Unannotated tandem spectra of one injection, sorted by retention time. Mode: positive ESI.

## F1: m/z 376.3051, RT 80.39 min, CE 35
≤ 10 %: [120.9462 / 123.1123 / 153.1003 / 220.1685 / 225.1374 / 235.0447 / 243.7779 / 255.2349 / 259.3064 / 282.9363 / 301.0250 / 305.7614 / 307.3314 / 313.2042 / 314.2694 / 347.9297 / 367.1027]
10–50 %: [154.8296 / 167.0380 / 168.9392 / 318.9490 / 327.3807 / 330.0889 / 340.9846 / 359.0747]
> 50 %: [151.0396 / 320.1643 / 358.3456]

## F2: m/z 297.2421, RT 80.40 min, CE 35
≤ 10 %: [219.1296 / 239.1778 / 251.0562 / 261.2772 / 281.1733]
10–50 %: [209.2402]
> 50 %: [279.1663]

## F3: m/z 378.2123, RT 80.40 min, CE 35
≤ 10 %: [115.1097 / 141.0562 / 142.1248 / 151.0409 / 159.1397 / 179.2018 / 181.9577 / 223.1639 / 260.1355 / 268.1515 / 283.3191 / 289.1644 / 291.3466 / 304.2017 / 319.3126 / 330.1239 / 341.3346 / 347.1086]
10–50 %: [116.9850 / 153.0103 / 161.0321 / 197.1163 / 211.1641 / 284.0380 / 315.3445 / 342.8994 / 368.9530]
> 50 %: [360.7236]

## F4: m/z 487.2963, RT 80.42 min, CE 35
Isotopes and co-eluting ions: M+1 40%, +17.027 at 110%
10–50 %: [375.2005]
> 50 %: [431.1175]

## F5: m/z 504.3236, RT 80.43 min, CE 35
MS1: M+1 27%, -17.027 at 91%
> 50 %: [487.1397]

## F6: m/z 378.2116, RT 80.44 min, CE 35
≤ 10 %: [162.1297 / 223.1805 / 248.2096 / 267.0208 / 276.2581 / 282.1002 / 289.1671 / 320.3069 / 335.9225 / 343.2454]
10–50 %: [123.0519 / 191.0306 / 279.3102 / 332.2488 / 370.0309]
> 50 %: [360.2157 / 361.1814]

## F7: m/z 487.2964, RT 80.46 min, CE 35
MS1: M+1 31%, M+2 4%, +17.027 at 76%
10–50 %: [375.2033]
> 50 %: [431.1360]

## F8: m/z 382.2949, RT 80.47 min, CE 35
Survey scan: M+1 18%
10–50 %: [328.3379 / 329.3801 / 347.3120]
> 50 %: [346.3236 / 364.2223 / 365.2391]

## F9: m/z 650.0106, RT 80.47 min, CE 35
10–50 %: [251.2148 / 255.2200 / 310.2661 / 323.6520 / 325.2943 / 362.4374 / 405.8339 / 407.3538 / 415.4723 / 417.4280 / 421.6667 / 423.4023 / 432.2393 / 442.2539 / 447.2661 / 467.5016 / 475.0629 / 479.3771 / 508.2277 / 590.6215 / 591.4535 / 593.4871 / 603.7841 / 615.4503 / 630.3139]
> 50 %: [589.4891 / 631.7007 / 632.4106]

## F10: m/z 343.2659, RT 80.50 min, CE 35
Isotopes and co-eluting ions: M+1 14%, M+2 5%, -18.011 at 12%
≤ 10 %: [307.3022]
> 50 %: [325.1942]

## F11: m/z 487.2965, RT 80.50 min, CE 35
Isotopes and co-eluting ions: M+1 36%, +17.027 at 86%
10–50 %: [375.2326]
> 50 %: [431.1183]

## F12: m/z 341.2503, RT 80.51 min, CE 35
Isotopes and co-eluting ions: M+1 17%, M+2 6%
≤ 10 %: [247.3128]
> 50 %: [323.2089]

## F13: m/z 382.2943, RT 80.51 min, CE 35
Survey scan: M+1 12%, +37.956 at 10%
≤ 10 %: [311.3369]
10–50 %: [328.1919 / 329.2874 / 346.2556 / 347.3031]
> 50 %: [364.2540 / 365.3383]

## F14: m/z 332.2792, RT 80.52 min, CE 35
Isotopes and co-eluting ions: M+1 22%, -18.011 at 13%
≤ 10 %: [123.0249 / 152.8320 / 165.1299 / 174.1654 / 174.9607 / 178.9209 / 222.9126 / 226.9668 / 239.2496 / 248.3009 / 253.0141 / 256.0425 / 268.8240 / 287.0336 / 301.0934 / 311.0283 / 316.2324]
10–50 %: [169.0913 / 254.9746 / 313.1282]
> 50 %: [297.0533 / 314.2690 / 315.1257]

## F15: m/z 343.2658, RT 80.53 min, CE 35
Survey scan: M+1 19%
≤ 10 %: [307.2934]
> 50 %: [325.1860]

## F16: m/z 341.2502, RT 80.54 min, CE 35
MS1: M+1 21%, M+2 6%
≤ 10 %: [135.0574]
> 50 %: [323.2122]

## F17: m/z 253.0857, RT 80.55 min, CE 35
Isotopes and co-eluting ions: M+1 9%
≤ 10 %: [123.0212 / 125.1502 / 152.0365 / 157.0963 / 169.0402 / 175.1395 / 177.1477 / 189.0413 / 191.0997 / 192.9429 / 207.0714 / 209.0674 / 211.1147]
10–50 %: [128.9733 / 141.0395 / 195.0967 / 197.2068 / 225.1414 / 235.1936 / 238.1014]
> 50 %: [151.0217]

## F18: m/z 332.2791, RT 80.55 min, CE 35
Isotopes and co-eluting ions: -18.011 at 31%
≤ 10 %: [141.1035 / 156.9242 / 169.1219 / 229.1414 / 252.9003 / 254.9977 / 274.2384 / 282.9979 / 291.0729 / 320.2017]
10–50 %: [190.8272 / 287.1552 / 301.1040]
> 50 %: [297.1816 / 314.1319 / 315.1100]

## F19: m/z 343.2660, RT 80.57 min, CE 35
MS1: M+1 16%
≤ 10 %: [307.2224]
> 50 %: [325.2488]

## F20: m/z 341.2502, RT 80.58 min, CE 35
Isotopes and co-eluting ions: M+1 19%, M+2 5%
≤ 10 %: [247.2031]
> 50 %: [323.2108]

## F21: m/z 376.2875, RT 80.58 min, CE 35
≤ 10 %: [114.9560 / 122.9428 / 133.1523 / 208.9392 / 262.9422 / 293.8155 / 312.6989 / 360.4052]
10–50 %: [191.1365 / 320.1810 / 353.9287 / 358.3676 / 359.3375]
> 50 %: [151.0307 / 319.0400 / 341.0997]

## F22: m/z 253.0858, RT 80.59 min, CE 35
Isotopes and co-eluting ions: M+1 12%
≤ 10 %: [111.0726 / 123.0658 / 132.8715 / 135.0968 / 141.0094 / 153.1423 / 168.9164 / 207.0780 / 217.2762]
10–50 %: [128.9777 / 167.0152 / 194.9756 / 197.1919 / 211.1284 / 224.9442 / 235.1472 / 238.0736]
> 50 %: [150.9956 / 253.0859]

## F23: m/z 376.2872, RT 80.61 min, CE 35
≤ 10 %: [209.0648 / 224.1367 / 228.7944 / 238.2502 / 243.9802 / 263.2796 / 263.9582 / 314.8359 / 315.7674 / 330.1259 / 346.3963]
10–50 %: [156.8884 / 166.9875 / 168.8941 / 211.2081 / 261.7936 / 297.1476 / 305.9323 / 312.8592 / 327.0692 / 334.9288 / 344.7791 / 359.3543]
> 50 %: [151.0576 / 318.9474 / 320.1663 / 341.1059 / 358.3388]

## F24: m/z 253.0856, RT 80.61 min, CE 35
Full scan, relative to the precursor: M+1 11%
≤ 10 %: [108.9803 / 122.9527 / 141.0839 / 153.0545 / 167.1298 / 169.1692 / 193.2489 / 195.0677 / 209.1872 / 239.1554]
10–50 %: [128.9938 / 197.2509 / 211.1317 / 217.1629 / 225.2337 / 235.0898 / 238.1246]
> 50 %: [151.0232]

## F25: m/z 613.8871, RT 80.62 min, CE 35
10–50 %: [253.1889 / 278.9977 / 285.1552 / 293.3663 / 306.3700 / 311.1827 / 323.1559 / 335.2911 / 367.2881 / 381.2191 / 383.1074 / 394.8162 / 395.4396 / 409.1732 / 411.4908 / 426.3693 / 465.5667 / 466.4586 / 483.2371 / 493.3102 / 495.1374 / 499.3011 / 525.3586 / 540.6063 / 541.3359 / 596.5402]
> 50 %: [577.4645 / 595.5792]

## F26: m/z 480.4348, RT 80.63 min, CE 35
≤ 10 %: [212.8047 / 241.1014 / 322.1771 / 346.9167 / 364.2163 / 365.4158 / 375.0795 / 379.4243 / 390.3615 / 397.0997 / 406.2181 / 420.0643 / 423.3716 / 445.3256]
10–50 %: [177.2010 / 313.2712 / 327.1082 / 354.1828 / 377.0313 / 392.2553 / 405.3553 / 413.3904 / 414.8642 / 435.2809 / 442.5038 / 444.5301 / 463.4398]
> 50 %: [462.3083]

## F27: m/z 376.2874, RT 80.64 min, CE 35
≤ 10 %: [113.1118 / 190.9660 / 208.8183 / 229.0430 / 245.9156 / 263.1125 / 263.8769 / 299.1765 / 306.2661 / 312.9637 / 318.7038 / 321.1097 / 326.9146 / 327.9232 / 331.1353 / 332.1306 / 335.0297 / 349.2538 / 356.3011]
10–50 %: [123.1273 / 133.0522 / 255.0845 / 358.0687]
> 50 %: [151.0642 / 320.1399 / 341.1365 / 358.9284]

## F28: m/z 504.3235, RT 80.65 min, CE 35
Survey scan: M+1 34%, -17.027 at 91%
≤ 10 %: [445.3401]
> 50 %: [488.3257]

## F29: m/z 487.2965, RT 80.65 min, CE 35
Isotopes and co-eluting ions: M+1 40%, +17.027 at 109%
≤ 10 %: [452.3806 / 453.2182]
10–50 %: [375.2651 / 376.1170 / 431.1042 / 470.4492]
> 50 %: [432.2279]

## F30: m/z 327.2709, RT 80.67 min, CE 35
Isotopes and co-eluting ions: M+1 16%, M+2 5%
≤ 10 %: [136.9916 / 176.9651 / 181.0163 / 283.1766 / 293.2686 / 297.3135 / 312.1784]
10–50 %: [250.9113 / 253.0085 / 255.2327]
> 50 %: [311.2193]

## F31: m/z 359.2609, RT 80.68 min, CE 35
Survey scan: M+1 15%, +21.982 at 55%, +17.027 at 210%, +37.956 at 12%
≤ 10 %: [151.1487 / 227.2551 / 323.1311]
10–50 %: [251.2515 / 340.7059]
> 50 %: [341.3622]

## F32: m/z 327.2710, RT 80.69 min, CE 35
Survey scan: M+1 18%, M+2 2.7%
≤ 10 %: [110.9006 / 175.0514 / 197.0279 / 213.2244 / 255.1297 / 267.1665 / 293.1776 / 312.0849]
10–50 %: [251.0124]
> 50 %: [252.9625 / 311.1456]

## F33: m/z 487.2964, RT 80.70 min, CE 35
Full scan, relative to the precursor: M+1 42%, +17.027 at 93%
≤ 10 %: [442.2172 / 453.3097]
10–50 %: [375.2442 / 376.2817 / 431.2305]
> 50 %: [432.1501]

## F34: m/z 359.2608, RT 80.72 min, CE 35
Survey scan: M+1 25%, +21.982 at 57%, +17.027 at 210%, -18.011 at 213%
≤ 10 %: [284.9809 / 323.3611]
10–50 %: [251.3044 / 265.1942 / 340.2049]
> 50 %: [341.2593]

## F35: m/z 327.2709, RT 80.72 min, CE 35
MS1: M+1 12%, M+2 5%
≤ 10 %: [123.0994 / 137.0782 / 156.9979 / 175.0005 / 177.0732 / 181.0376 / 214.9032 / 217.2005 / 255.1381 / 293.2495 / 312.2337]
10–50 %: [250.9195 / 252.9781]
> 50 %: [311.1795]

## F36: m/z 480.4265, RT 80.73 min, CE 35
≤ 10 %: [170.1208 / 223.1652 / 275.1326 / 290.2591 / 310.2263 / 334.1201 / 403.1953 / 417.0774 / 426.0299 / 428.2148 / 446.1831 / 451.7157 / 457.1965]
10–50 %: [191.1720 / 222.2666 / 352.2893 / 386.3835 / 406.4029 / 418.4764 / 420.2267 / 427.0862 / 434.9818 / 439.1207 / 445.0239 / 448.6703 / 453.0252 / 463.3399]
> 50 %: [462.3679]

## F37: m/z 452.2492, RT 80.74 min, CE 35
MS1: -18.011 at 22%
≤ 10 %: [174.9631 / 185.0492 / 187.0790 / 205.0075 / 211.0795 / 247.2144 / 248.1885 / 254.2003 / 282.2736 / 404.9693 / 406.0663 / 419.1864 / 431.4463 / 436.7444]
10–50 %: [348.4088 / 392.2799 / 394.3021 / 410.7780 / 417.3062 / 443.2187]
> 50 %: [416.2980 / 433.9871 / 434.6923]

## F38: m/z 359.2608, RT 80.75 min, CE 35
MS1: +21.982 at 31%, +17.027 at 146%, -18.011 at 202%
≤ 10 %: [251.2122 / 265.2122 / 323.2272 / 329.1579 / 342.0424]
10–50 %: [247.2275]
> 50 %: [341.3133]

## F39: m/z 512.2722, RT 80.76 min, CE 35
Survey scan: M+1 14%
10–50 %: [226.1820 / 285.1552 / 295.8738 / 308.1659 / 310.3466 / 322.8531 / 325.1877 / 330.2255 / 352.2806 / 363.9528 / 372.9238 / 379.0136 / 392.2819 / 412.2603 / 423.3002 / 424.0295 / 452.4799 / 466.1512 / 476.3564 / 493.8327 / 495.3051 / 503.2457]
> 50 %: [311.1204 / 320.8132 / 448.3831 / 463.3425 / 477.2892 / 494.6008]

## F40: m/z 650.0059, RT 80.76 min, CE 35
10–50 %: [205.0639 / 211.0131 / 271.2065 / 311.1817 / 351.3892 / 391.3049 / 421.4395 / 443.2128 / 465.2303 / 475.5758 / 489.4650 / 491.4680 / 517.2814 / 518.3676 / 521.8889 / 532.8591 / 549.4466 / 563.2355 / 567.1326 / 587.5602 / 589.6042 / 590.2622 / 591.2287 / 592.9217 / 595.1778 / 615.5256 / 630.8696]
> 50 %: [631.7604]

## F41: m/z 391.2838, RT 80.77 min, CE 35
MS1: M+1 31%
≤ 10 %: [114.8817 / 123.0627 / 153.1403 / 199.1563 / 243.2556 / 260.3185 / 262.3002 / 302.8301 / 353.3577 / 361.1914]
10–50 %: [150.0511 / 166.9361 / 279.0800 / 280.0770 / 349.3280 / 356.9433 / 374.2057 / 375.0976]
> 50 %: [148.9906]

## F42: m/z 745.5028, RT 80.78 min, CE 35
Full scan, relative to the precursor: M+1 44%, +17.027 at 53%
10–50 %: [351.0859 / 369.3395 / 393.3410 / 405.1428 / 443.4921 / 481.2115 / 495.1203 / 511.2387 / 547.3858 / 567.1860 / 573.5515 / 587.1977 / 639.6489 / 641.4046 / 645.1191 / 649.5192 / 656.7392 / 668.7099 / 680.8233 / 685.6747 / 686.4517 / 698.8959 / 717.2064 / 720.9443 / 731.4665]
> 50 %: [441.5007 / 703.9626 / 727.2178]

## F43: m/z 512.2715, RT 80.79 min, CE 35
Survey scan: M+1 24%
≤ 10 %: [251.2678 / 298.1256 / 326.2013 / 371.3237 / 422.8380 / 425.3411 / 448.7645 / 452.4905 / 460.8997 / 464.6907 / 503.2588]
10–50 %: [209.1109 / 263.1392 / 280.7091 / 292.9908 / 312.2677 / 325.2901 / 383.2357 / 427.7103 / 437.2368 / 454.2651 / 463.2792 / 467.2112 / 468.6646 / 470.7908 / 476.4924 / 495.0119]
> 50 %: [494.1135]

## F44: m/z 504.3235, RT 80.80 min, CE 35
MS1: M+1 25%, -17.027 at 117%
10–50 %: [486.5165]
> 50 %: [487.1329]

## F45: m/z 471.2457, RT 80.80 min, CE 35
≤ 10 %: [384.1422 / 453.4143]
10–50 %: [176.8959 / 447.4720]
> 50 %: [217.9702 / 430.0851]

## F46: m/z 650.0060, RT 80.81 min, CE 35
10–50 %: [194.9649 / 264.2107 / 353.3860 / 367.2525 / 369.1870 / 387.2882 / 389.4284 / 483.6969 / 485.0624 / 504.3290 / 515.1234 / 536.2297 / 537.6279 / 552.7689 / 561.5746 / 570.6223 / 575.6269 / 589.2812 / 591.4200 / 592.1447 / 593.3954 / 594.2662 / 603.5858 / 605.5839 / 606.6490 / 609.4875 / 632.3943]
> 50 %: [631.2667]

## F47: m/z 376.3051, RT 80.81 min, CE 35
≤ 10 %: [159.0205 / 202.1412 / 248.1003 / 279.0180 / 299.2976 / 303.3563 / 304.9838 / 327.3483 / 328.1230 / 330.3588 / 332.3513 / 334.2224 / 347.6693 / 360.4118 / 367.1717]
10–50 %: [133.1548 / 151.1345 / 264.2991 / 317.1370 / 341.1116 / 359.3324]
> 50 %: [319.8016]

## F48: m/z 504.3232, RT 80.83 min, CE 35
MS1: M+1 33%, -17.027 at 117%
> 50 %: [487.1496]

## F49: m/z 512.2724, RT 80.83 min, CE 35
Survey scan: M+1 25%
10–50 %: [249.0994 / 254.9689 / 308.0872 / 323.1586 / 329.9976 / 341.0019 / 362.0936 / 372.1498 / 399.1889 / 402.8176 / 408.3444 / 410.1414 / 427.4544 / 431.2606 / 433.1630 / 451.4473 / 457.1071 / 466.5626 / 476.1332 / 477.2606 / 481.5076 / 495.1554 / 503.4328 / 512.2782]
> 50 %: [424.4022 / 493.6786 / 494.3188 / 502.7377]

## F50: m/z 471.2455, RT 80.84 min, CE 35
≤ 10 %: [176.8949 / 251.7590 / 266.9878 / 379.2390 / 434.8700]
10–50 %: [217.9837 / 447.8270 / 453.1812]
> 50 %: [429.9649]

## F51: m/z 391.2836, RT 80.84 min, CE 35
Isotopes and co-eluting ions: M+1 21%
≤ 10 %: [150.8653 / 163.0440 / 167.8797 / 210.2575 / 216.7764 / 277.2346 / 310.8214 / 321.3113 / 332.2525 / 336.1209 / 345.7790 / 365.4238]
10–50 %: [123.0941 / 166.9736 / 278.9945 / 281.1112 / 330.1306 / 343.2112 / 347.8065 / 356.2631 / 357.2175 / 360.7726 / 364.4327 / 375.2683]
> 50 %: [148.9918 / 150.0521 / 280.1389 / 374.4315]

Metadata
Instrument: LTQ-FT (Thermo Fisher Scientific)
Sample: blank or medium control
Data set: LC-MS analysis of parsley
